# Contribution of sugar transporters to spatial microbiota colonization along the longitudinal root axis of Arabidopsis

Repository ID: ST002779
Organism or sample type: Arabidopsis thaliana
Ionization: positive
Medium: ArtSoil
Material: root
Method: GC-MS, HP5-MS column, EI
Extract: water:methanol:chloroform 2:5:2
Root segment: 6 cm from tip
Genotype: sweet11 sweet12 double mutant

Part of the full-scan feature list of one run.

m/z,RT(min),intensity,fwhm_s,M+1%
217.0,6.51,4.6e3,1,-
218.0,6.51,1.3e3,1,-
102.0,6.52,2.5e3,2,-
173.0,6.56,1.3e3,2,-
198.0,6.61,2.8e3,1,-
279.9,6.61,1.8e3,1,-
296.0,6.61,1.5e3,2,-
159.0,6.61,8.9e3,1,-
129.0,6.61,6.9e3,1,-
160.0,6.61,4.4e3,1,-
70.0,6.61,4.1e3,3,-
111.0,6.61,4.0e3,1,-
109.1,6.61,3.8e3,2,-
93.0,6.61,2.1e3,2,-
144.0,6.61,1.7e3,1,-
157.0,6.61,1.3e3,1,-
161.0,6.61,1.2e3,1,-
115.0,6.61,6.2e3,2,-
143.0,6.61,4.7e3,2,-
173.1,6.61,3.4e3,1,21
67.0,6.61,2.6e3,2,-
95.0,6.61,1.6e3,2,-
113.1,6.62,7.3e3,1,13
99.0,6.62,1.5e3,2,-
85.0,6.62,3.2e3,2,-
71.1,6.63,4.3e3,2,-
136.0,6.64,5.8e3,2,11
152.0,6.66,3.5e3,1,-
151.0,6.66,7.6e3,1,-
274.0,6.66,2.0e3,1,31
89.0,6.67,1.8e3,2,-
112.0,6.67,1.3e3,1,-
94.0,6.68,1.4e3,2,-
190.1,6.68,4.1e3,1,-
100.0,6.68,3.0e3,2,-
98.0,6.68,1.4e3,2,-
101.9,6.68,1.3e3,3,-
82.0,6.68,1.3e3,2,-
218.0,6.68,2.8e3,1,20
128.0,6.68,1.7e3,2,-
204.0,6.69,3.9e3,1,23
155.0,6.78,2.2e3,1,-
183.0,6.82,1.4e3,2,-
214.0,6.82,2.6e3,1,13
278.1,6.85,5.1e3,1,23
205.0,6.85,3.9e3,1,-
88.0,6.85,3.6e3,2,-
151.0,6.85,1.7e3,2,-
222.0,6.85,1.6e3,1,-
332.1,6.86,5.6e3,1,31
221.0,6.86,4.9e3,1,-
104.0,6.86,1.6e3,2,-
155.0,6.86,8.5e3,2,17
103.0,6.86,5.4e3,2,-
105.0,6.86,5.0e3,2,-
204.0,6.86,2.9e3,1,-
176.0,6.86,1.9e3,1,-
71.0,6.87,3.5e3,2,-
113.0,6.87,2.3e3,2,-
168.0,6.87,1.6e3,1,-
81.0,6.87,8.9e3,1,-
95.1,6.87,7.7e3,1,-
67.0,6.87,7.3e3,2,-
138.1,6.87,7.2e3,2,-
141.1,6.87,6.9e3,1,-
123.1,6.87,6.8e3,1,-
94.1,6.87,6.1e3,1,-
80.0,6.87,5.9e3,2,-
93.0,6.87,4.6e3,2,-
68.0,6.87,4.5e3,2,-
112.0,6.87,4.4e3,1,-
111.1,6.87,4.3e3,1,-
108.0,6.87,3.5e3,2,-
101.0,6.87,3.0e3,2,-
140.1,6.87,3.0e3,1,-
121.0,6.87,2.5e3,2,-
114.1,6.87,2.3e3,2,-
65.0,6.87,2.3e3,1,-
109.0,6.87,2.3e3,2,-
146.1,6.87,2.0e3,1,-
265.0,6.91,3.0e3,2,22
248.9,6.91,2.2e3,1,17
327.0,6.91,1.2e3,2,33
325.1,6.91,5.8e3,1,-
326.1,6.91,2.3e3,1,-
192.9,6.91,1.6e3,2,-
129.0,6.92,3.2e3,1,-
136.0,6.92,1.9e3,3,-
80.0,6.93,5.6e3,2,-
112.0,6.93,4.4e3,1,-
138.1,6.94,8.0e3,1,-
81.0,6.94,7.7e3,2,-
67.0,6.94,7.7e3,2,-
95.1,6.94,7.4e3,2,-
122.1,6.94,7.3e3,2,-
141.1,6.94,6.3e3,2,-
123.1,6.94,6.2e3,1,-
94.0,6.94,6.1e3,2,-
68.0,6.94,4.8e3,2,-
111.0,6.94,4.2e3,2,-
108.0,6.94,3.7e3,2,-
93.0,6.94,3.6e3,2,-
105.0,6.94,3.2e3,2,-
121.0,6.94,3.1e3,1,-
140.1,6.94,3.0e3,2,-
65.0,6.94,1.8e3,2,-
101.0,6.94,3.0e3,2,-
115.0,6.96,2.6e3,3,-
182.0,6.97,2.3e3,2,-
146.1,6.97,2.0e3,1,-
167.9,6.97,1.9e3,2,-
113.0,6.97,6.8e3,2,-
161.0,6.97,2.0e3,2,-
171.1,6.98,7.4e3,2,18
71.0,6.98,2.8e3,2,-
252.0,6.98,2.3e3,2,-
158.0,6.98,1.2e3,2,-
109.0,6.98,4.3e3,2,-
70.0,6.98,4.1e3,3,-
114.0,6.98,3.3e3,2,-
195.0,6.98,2.5e3,2,-
120.0,6.98,2.4e3,2,-
185.0,6.98,2.4e3,3,-
102.0,6.98,2.1e3,2,-
196.0,6.98,1.6e3,2,-
240.0,6.98,1.3e3,1,-
210.0,6.99,7.5e3,2,-
68.0,6.99,7.1e3,2,-
212.1,6.99,6.5e3,2,24
143.0,6.99,4.8e3,2,-
220.1,6.99,4.0e3,1,-
156.0,6.99,3.5e3,2,-
99.0,6.99,3.0e3,2,-
112.0,6.99,2.1e3,2,-
100.0,6.99,2.1e3,5,-
206.0,6.99,1.9e3,1,-
144.0,6.99,1.5e3,2,-
167.0,6.99,1.4e3,2,-
153.0,6.99,1.3e3,2,-
190.0,7.00,3.0e3,1,-
175.0,7.00,1.4e3,1,-
219.0,7.00,1.6e3,2,-
173.0,7.00,4.4e3,1,15
145.1,7.00,4.0e3,1,-
129.0,7.00,1.6e3,2,-
204.0,7.01,1.3e3,2,-
125.0,7.03,4.9e3,1,-
95.0,7.03,1.8e3,2,-
169.0,7.03,3.3e3,1,-
225.0,7.03,4.4e3,2,-
221.0,7.03,2.8e3,2,-
161.9,7.03,1.6e3,2,-
331.9,7.04,1.3e3,1,25
205.0,7.04,2.3e3,2,-
340.9,7.06,1.4e3,2,35
136.0,7.07,2.6e3,2,-
122.0,7.07,2.2e3,2,16
151.0,7.07,1.6e3,2,-
150.0,7.07,6.2e3,1,-
92.0,7.07,1.5e3,2,-
85.1,7.12,7.3e3,2,-
66.9,7.12,3.4e3,2,-
199.0,7.12,3.3e3,2,18
106.0,7.12,3.0e3,2,-
151.0,7.12,6.1e3,2,-
114.0,7.12,5.8e3,2,-
84.0,7.12,3.3e3,2,-
137.0,7.12,2.0e3,1,12
128.0,7.12,1.7e3,2,-
99.1,7.12,7.4e3,2,-
113.0,7.12,6.5e3,2,-
189.0,7.12,6.5e3,1,-
143.0,7.12,5.2e3,2,-
165.9,7.12,1.2e3,1,-
233.1,7.12,1.2e3,2,-
129.0,7.13,3.8e3,2,-
177.0,7.14,4.4e3,2,-
154.1,7.15,1.9e3,2,-
170.0,7.15,1.2e3,2,-
81.0,7.15,7.0e3,2,-
111.0,7.15,5.8e3,1,-
339.0,7.15,2.2e3,1,34
322.9,7.15,1.8e3,1,34
248.9,7.15,1.6e3,2,-
109.0,7.15,1.5e3,1,-
125.0,7.15,1.3e3,2,-
250.9,7.15,1.9e3,2,28
216.0,7.16,1.2e3,1,-
157.0,7.16,4.1e3,2,-
112.0,7.16,3.0e3,2,-
113.1,7.16,7.0e3,2,-
98.0,7.17,3.1e3,2,-
101.0,7.20,6.1e3,2,-
116.0,7.20,3.1e3,2,-
173.0,7.20,2.7e3,1,-
99.0,7.20,1.8e3,2,-
145.0,7.20,1.4e3,1,-
129.0,7.20,4.0e3,2,-
160.0,7.20,1.7e3,2,-
111.0,7.21,3.0e3,2,-
82.0,7.21,1.2e3,3,-
137.0,7.25,1.7e3,2,-
146.1,7.26,4.0e3,2,-
188.0,7.27,3.6e3,2,21
170.0,7.27,2.4e3,1,-
171.0,7.27,1.5e3,2,-
129.0,7.27,1.7e3,2,-
165.0,7.27,2.0e3,2,-
355.0,7.28,7.7e3,2,39
267.0,7.28,6.7e3,2,30
152.0,7.28,3.9e3,2,-
167.0,7.28,1.6e3,1,-
221.0,7.29,1.8e3,2,18
71.0,7.30,1.9e3,2,-
160.0,7.36,1.3e3,2,-
201.0,7.36,2.1e3,1,-
146.0,7.36,1.7e3,4,-
95.0,7.38,1.8e3,2,-
145.0,7.38,1.4e3,2,-
117.0,7.38,8.8e3,1,-
129.0,7.38,2.6e3,3,-
132.0,7.39,3.6e3,2,-
152.0,7.40,1.3e3,2,-
128.1,7.40,7.9e3,1,-
267.0,7.42,5.6e3,1,25
355.0,7.42,5.1e3,1,38
159.0,7.43,2.2e3,1,-
179.0,7.43,2.2e3,3,-
216.0,7.43,4.0e3,2,-
188.0,7.43,3.7e3,2,-
114.0,7.43,2.2e3,2,-
115.0,7.43,1.9e3,2,-
102.0,7.45,1.5e3,3,-
116.0,7.45,1.3e3,3,-
195.0,7.46,2.5e3,2,17
129.0,7.46,2.0e3,2,-
82.5,7.46,1.9e3,1,-
177.9,7.46,1.6e3,2,-
242.0,7.46,1.4e3,1,-
97.9,7.46,1.3e3,2,-
103.9,7.46,1.3e3,2,-
165.0,7.46,7.5e3,1,20
106.0,7.46,4.0e3,2,-
89.0,7.50,3.2e3,2,-
136.0,7.51,1.2e3,2,-
189.0,7.52,3.3e3,2,-
170.0,7.52,1.9e3,1,-
150.0,7.52,1.8e3,3,-
176.9,7.52,1.3e3,2,-
234.9,7.52,1.2e3,2,25
191.0,7.52,6.0e3,2,19
266.0,7.52,5.9e3,1,-
267.0,7.52,5.2e3,3,24
250.9,7.52,4.5e3,2,27
117.0,7.52,3.6e3,4,-
204.9,7.52,2.8e3,2,-
188.1,7.52,2.7e3,2,-
221.0,7.52,1.3e3,2,25
179.0,7.52,1.2e3,2,-
187.1,7.52,4.9e3,1,-
192.9,7.52,3.2e3,2,17
353.1,7.52,2.5e3,2,35
279.0,7.52,1.7e3,1,-
157.0,7.54,1.2e3,2,-
355.0,7.54,3.4e3,2,36
82.0,7.54,2.0e3,2,-
66.9,7.55,2.1e3,4,-
99.0,7.55,1.5e3,2,-
97.0,7.55,3.9e3,2,-
68.0,7.55,3.0e3,2,-
109.0,7.55,2.7e3,2,-
124.0,7.55,1.9e3,1,-
95.0,7.55,1.4e3,2,-
137.0,7.55,1.4e3,1,-
163.0,7.56,7.6e3,1,15
133.0,7.56,6.5e3,2,-
211.0,7.56,5.2e3,1,15
256.0,7.56,4.5e3,1,23
195.0,7.56,2.9e3,1,21
98.0,7.56,2.5e3,2,-
118.9,7.56,1.7e3,4,-
113.0,7.56,1.4e3,2,-
166.0,7.59,2.5e3,1,-
168.0,7.59,1.4e3,2,-
151.0,7.59,3.2e3,2,20
355.0,7.64,2.1e3,1,36
266.9,7.64,1.9e3,2,-
185.0,7.64,1.6e3,2,-
241.0,7.64,1.4e3,2,-
98.0,7.67,2.2e3,2,-
355.0,7.67,2.2e3,1,-
104.1,7.67,8.1e3,1,-
100.0,7.67,6.8e3,2,-
99.0,7.67,6.1e3,1,-
61.0,7.67,3.5e3,2,-
71.0,7.67,2.9e3,2,-
87.0,7.67,2.5e3,2,-
177.0,7.67,2.2e3,2,-
172.0,7.67,2.2e3,2,-
84.0,7.67,1.7e3,2,-
197.0,7.67,1.5e3,2,16
157.0,7.67,1.4e3,2,-
174.0,7.67,1.2e3,2,-
101.0,7.67,6.3e3,1,-
171.0,7.67,5.4e3,2,-
162.1,7.67,5.2e3,2,-
116.0,7.67,4.7e3,2,-
176.0,7.67,4.4e3,1,-
105.0,7.67,3.8e3,2,-
88.0,7.67,3.3e3,2,-
70.0,7.67,3.2e3,2,-
117.0,7.67,2.7e3,4,-
115.0,7.67,2.5e3,2,-
218.1,7.67,1.9e3,2,-
173.0,7.67,1.7e3,2,-
204.0,7.67,1.7e3,1,-
85.0,7.67,1.6e3,2,-
190.0,7.67,1.5e3,1,-
113.0,7.67,1.5e3,2,-
188.0,7.67,1.4e3,2,-
63.9,7.67,1.2e3,3,-
163.0,7.67,1.2e3,2,-
140.0,7.68,3.7e3,2,-
106.0,7.68,2.6e3,3,-
189.0,7.68,2.6e3,2,-
97.0,7.68,1.4e3,2,-
253.0,7.68,7.1e3,1,23
227.0,7.68,2.0e3,1,27
236.9,7.68,2.0e3,1,19
182.9,7.68,1.5e3,2,-
225.0,7.69,2.5e3,1,23
216.1,7.71,2.1e3,1,-
188.0,7.71,1.8e3,1,-
71.1,7.73,4.6e3,2,-
128.0,7.73,1.6e3,3,-
85.0,7.73,3.9e3,2,-
113.1,7.73,1.6e3,2,-
89.0,7.76,2.3e3,1,-
145.0,7.78,1.2e3,2,-
150.0,7.80,1.4e3,2,-
181.0,7.80,6.8e3,2,10
70.0,7.80,3.0e3,3,-
228.0,7.80,1.2e3,2,-
112.1,7.81,8.2e3,2,-
151.9,7.81,1.2e3,2,-
169.0,7.82,2.3e3,1,-
82.0,7.82,2.0e3,3,-
67.0,7.82,1.6e3,4,-
68.0,7.82,1.8e3,2,-
95.0,7.82,1.6e3,3,-
83.0,7.82,1.4e3,2,-
71.0,7.83,2.0e3,2,-
89.0,7.86,2.2e3,2,-
146.0,7.86,1.5e3,2,-
216.1,7.86,1.4e3,1,-
61.0,7.92,2.1e3,2,-
120.0,7.92,1.5e3,2,-
118.0,7.92,5.4e3,1,-
91.0,7.92,4.8e3,1,-
116.0,7.92,4.5e3,1,-
108.0,7.92,3.8e3,2,-
63.0,7.92,2.9e3,2,-
86.0,7.92,2.5e3,2,-
200.0,7.92,2.2e3,1,-
121.0,7.92,1.8e3,1,-
104.0,7.92,1.3e3,2,-
143.0,7.92,3.5e3,2,-
88.0,7.92,2.4e3,2,-
195.0,7.92,2.2e3,1,12
197.9,7.92,2.2e3,1,-
100.0,7.92,2.0e3,2,-
231.9,7.92,1.6e3,1,21
80.9,7.92,1.3e3,2,-
203.9,7.92,1.2e3,2,-
84.0,7.93,1.2e3,2,-
215.1,7.93,7.7e3,1,22
132.0,7.93,6.3e3,2,-
83.0,7.93,3.1e3,1,-
145.0,7.93,1.4e3,2,-
265.0,7.96,4.1e3,1,28
249.0,7.96,2.5e3,1,-
156.0,7.97,9.0e3,2,18
85.0,7.98,1.3e3,3,-
86.0,7.99,2.1e3,2,-
100.0,7.99,7.1e3,2,-
246.1,7.99,2.8e3,2,24
101.0,7.99,2.1e3,2,-
129.0,7.99,1.7e3,2,-
142.1,7.99,1.6e3,2,-
128.0,7.99,3.0e3,2,-
114.0,7.99,1.3e3,2,-
170.0,8.03,2.7e3,2,-
95.0,8.03,1.5e3,8,-
138.9,8.03,1.3e3,1,-
193.1,8.03,5.4e3,1,17
87.0,8.03,2.0e3,2,-
105.0,8.04,1.8e3,2,-
146.0,8.05,1.4e3,1,-
221.0,8.07,1.4e3,2,-
169.0,8.07,9.1e3,1,17
